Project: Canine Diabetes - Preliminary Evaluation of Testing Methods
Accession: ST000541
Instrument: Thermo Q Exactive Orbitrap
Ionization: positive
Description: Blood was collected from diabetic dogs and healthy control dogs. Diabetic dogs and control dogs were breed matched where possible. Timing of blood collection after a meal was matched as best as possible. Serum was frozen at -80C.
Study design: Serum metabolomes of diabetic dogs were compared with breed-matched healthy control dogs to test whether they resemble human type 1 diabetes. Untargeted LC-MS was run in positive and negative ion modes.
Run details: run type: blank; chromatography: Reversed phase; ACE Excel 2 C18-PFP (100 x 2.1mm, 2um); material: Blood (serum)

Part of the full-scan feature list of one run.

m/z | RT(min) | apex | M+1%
123.0414 | 0.64 | 2.3e5 | -
165.0521 | 0.64 | 2.1e5 | -
567.3886 | 0.64 | 2.1e5 | -
224.9352 | 0.64 | 1.6e5 | -
254.9461 | 0.64 | 1.1e5 | -
227.3085 | 0.64 | 1.0e5 | -
869.8213 | 0.64 | 9.3e4 | -
997.8087 | 0.64 | 9.1e4 | -
160.9677 | 0.64 | 5.6e5 | -
940.8185 | 0.64 | 4.9e5 | -
137.0570 | 0.64 | 3.2e5 | -
805.3454 | 0.64 | 3.1e5 | 59
532.8934 | 0.64 | 2.7e5 | -
139.0364 | 0.64 | 2.5e5 | -
975.3146 | 0.64 | 2.1e5 | 114
907.3251 | 0.64 | 2.0e5 | -
292.9224 | 0.64 | 1.8e5 | -
952.1505 | 0.64 | 1.7e5 | -
268.9613 | 0.64 | 1.0e5 | -
428.8958 | 0.64 | 9.1e4 | -
703.3639 | 0.65 | 4.9e5 | 136
669.3704 | 0.65 | 4.5e5 | 64
635.3763 | 0.65 | 4.0e5 | -
105.0423 | 0.65 | 3.9e5 | -
839.3396 | 0.65 | 3.5e5 | 151
121.0370 | 0.65 | 2.7e5 | -
873.3326 | 0.65 | 2.4e5 | 59
941.3200 | 0.65 | 2.1e5 | -
181.0465 | 0.65 | 1.0e5 | -
136.0365 | 0.65 | 1.0e5 | -
153.0267 | 0.65 | 9.6e4 | -
165.0884 | 0.65 | 3.2e5 | -
179.1035 | 0.65 | 2.2e5 | -
78.0314 | 0.65 | 1.3e5 | -
126.0159 | 0.65 | 1.3e5 | -
110.0575 | 0.65 | 9.5e4 | -
629.8602 | 0.65 | 6.3e5 | 42
595.8669 | 0.65 | 5.8e5 | -
765.8355 | 0.65 | 4.8e5 | -
561.8729 | 0.65 | 3.9e5 | -
830.8061 | 0.65 | 3.5e5 | -
132.9871 | 0.65 | 2.5e5 | -
698.8461 | 0.65 | 2.5e5 | -
125.0319 | 0.65 | 2.4e5 | -
833.8215 | 0.65 | 2.2e5 | -
167.0674 | 0.66 | 2.1e5 | -
193.1199 | 0.66 | 1.2e5 | -
155.0311 | 0.66 | 1.1e5 | -
674.7728 | 0.66 | 7.0e5 | -
482.8363 | 0.66 | 2.3e5 | -
111.0164 | 0.66 | 9.4e4 | -
722.7016 | 0.66 | 5.5e5 | -
732.7313 | 0.66 | 4.9e5 | -
662.7474 | 0.66 | 4.8e5 | -
540.7954 | 0.66 | 4.0e5 | -
414.8484 | 0.66 | 4.0e5 | -
790.6901 | 0.66 | 3.8e5 | -
730.7354 | 0.66 | 3.5e5 | -
724.6989 | 0.66 | 3.5e5 | -
666.7410 | 0.66 | 3.0e5 | -
848.6486 | 0.66 | 2.8e5 | -
850.6439 | 0.66 | 2.2e5 | -
608.7821 | 0.66 | 2.2e5 | -
916.6348 | 0.66 | 1.8e5 | -
220.9234 | 0.66 | 1.7e5 | -
594.7597 | 0.67 | 6.7e5 | -
530.7663 | 0.67 | 6.6e5 | -
346.8617 | 0.67 | 6.2e5 | -
472.8080 | 0.67 | 5.8e5 | -
712.6742 | 0.67 | 5.4e5 | 32
652.7188 | 0.67 | 4.0e5 | -
770.6323 | 0.67 | 3.9e5 | -
772.6297 | 0.67 | 3.8e5 | -
656.7125 | 0.67 | 3.7e5 | -
780.6612 | 0.67 | 3.7e5 | -
782.6591 | 0.67 | 3.6e5 | -
203.2224 | 0.67 | 3.2e5 | -
720.7057 | 0.67 | 2.7e5 | -
840.6173 | 0.67 | 2.6e5 | -
898.5742 | 0.67 | 2.5e5 | -
774.6257 | 0.67 | 2.3e5 | -
778.6619 | 0.67 | 2.1e5 | -
590.7205 | 0.67 | 2.0e5 | -
464.7759 | 0.67 | 1.9e5 | -
710.6770 | 0.67 | 1.9e5 | -
966.5614 | 0.67 | 1.8e5 | -
716.6669 | 0.67 | 1.7e5 | -
838.6209 | 0.67 | 1.7e5 | -
896.5757 | 0.67 | 1.7e5 | -
679.6776 | 0.67 | 1.5e5 | 63
406.8174 | 0.67 | 1.4e5 | -
532.7622 | 0.67 | 1.4e5 | -
908.6022 | 0.67 | 1.3e5 | -
842.6175 | 0.67 | 1.1e5 | -
644.6863 | 0.67 | 6.7e5 | -
584.7310 | 0.67 | 5.5e5 | -
646.6835 | 0.67 | 5.3e5 | -
702.6450 | 0.67 | 4.8e5 | -
642.6909 | 0.67 | 3.2e5 | -
648.6792 | 0.67 | 2.6e5 | -
